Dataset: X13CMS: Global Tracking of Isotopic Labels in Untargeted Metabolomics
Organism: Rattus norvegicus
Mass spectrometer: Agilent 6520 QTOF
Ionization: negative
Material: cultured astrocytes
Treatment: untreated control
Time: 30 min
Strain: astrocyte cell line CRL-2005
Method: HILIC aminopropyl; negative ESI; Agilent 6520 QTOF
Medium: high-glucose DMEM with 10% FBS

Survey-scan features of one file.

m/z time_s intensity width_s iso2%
189.970 1329 2.3e3 24 -
606.513 1330 4.1e3 33 -
416.663 1331 6.8e3 37 -
190.037 1331 4.4e3 71 -
668.465 1331 3.3e3 23 -
214.034 1331 2.8e3 6 -
414.666 1331 2.6e3 42 -
728.417 1331 2.2e3 23 -
288.767 1332 6.2e3 46 -
548.554 1332 5.1e3 36 -
874.288 1332 3.3e3 30 -
418.660 1333 7.0e3 41 -
612.501 1333 4.1e3 35 -
480.613 1333 2.9e3 29 -
608.509 1334 6.4e3 28 98
552.548 1334 6.1e3 43 -
876.285 1334 3.4e3 28 -
682.443 1334 3.2e3 34 -
878.286 1334 2.6e3 23 -
167.988 1334 2.5e3 28 -
742.397 1334 2.2e3 31 -
554.545 1335 3.4e3 46 -
223.030 1335 3.4e3 7 -
214.039 1335 3.1e3 7 -
630.478 1335 2.4e3 32 -
680.448 1335 2.1e3 16 -
226.815 1336 9.6e3 58 -
133.013 1336 2.6e3 32 -
488.598 1336 2.5e3 47 -
492.592 1337 8.0e3 53 -
684.439 1337 3.4e3 26 -
686.435 1337 2.5e3 39 -
550.550 1338 7.1e3 38 -
624.483 1338 6.4e3 40 -
490.595 1338 6.1e3 54 -
892.260 1338 2.7e3 46 -
360.702 1339 6.6e3 55 -
228.812 1340 5.6e3 58 -
628.477 1340 4.5e3 45 -
420.657 1340 3.9e3 40 -
698.418 1340 2.9e3 48 -
890.263 1340 2.6e3 48 -
432.637 1341 6.4e3 50 -
564.528 1341 4.5e3 46 -
362.699 1341 3.5e3 55 -
872.294 1341 2.3e3 29 -
358.705 1342 7.2e3 55 -
622.486 1342 3.8e3 53 -
496.587 1342 3.1e3 52 -
224.818 1342 7.2e3 58 -
356.708 1342 3.5e3 54 -
700.414 1342 3.0e3 31 -
702.411 1342 2.4e3 41 -
436.631 1343 4.6e3 50 -
223.033 1343 2.7e3 10 -
626.480 1344 6.3e3 44 -
494.590 1344 5.9e3 53 -
640.457 1345 5.2e3 47 -
566.525 1346 6.6e3 49 -
304.741 1346 6.1e3 50 -
568.522 1347 5.8e3 50 -
894.262 1347 2.4e3 31 -
758.371 1347 2.2e3 46 -
434.634 1349 6.9e3 51 -
170.854 1349 5.0e3 55 -
430.639 1349 2.7e3 49 -
908.235 1349 2.6e3 44 -
638.461 1350 3.2e3 42 -
200.014 1350 2.4e3 65 -
506.569 1352 6.0e3 45 -
924.209 1352 2.1e3 39 -
232.921 1353 2.1e3 47 -
374.679 1354 6.3e3 46 -
906.238 1354 2.4e3 44 -
142.972 1355 4.9e3 73 -
378.673 1355 3.3e3 46 -
214.045 1356 5.5e3 37 -
134.943 1356 5.3e3 50 -
522.544 1356 5.0e3 34 -
376.676 1357 6.0e3 46 -
570.520 1357 3.4e3 50 -
504.572 1357 2.4e3 26 -
244.786 1358 5.1e3 44 -
87.973 1358 3.9e3 79 -
70.946 1358 2.8e3 69 -
716.389 1358 2.7e3 41 -
223.038 1358 2.4e3 8 -
510.563 1358 5.9e3 46 -
240.792 1358 5.8e3 43 -
508.566 1359 7.5e3 48 -
528.536 1359 2.7e3 38 -
718.389 1359 2.3e3 42 -
195.975 1360 2.2e3 77 -
582.499 1361 5.6e3 42 -
72.944 1361 4.1e3 85 -
598.475 1361 4.0e3 33 -
446.614 1361 2.5e3 43 -
388.656 1361 2.1e3 26 -
331.110 1362 2.4e3 69 -
586.495 1364 3.1e3 41 -
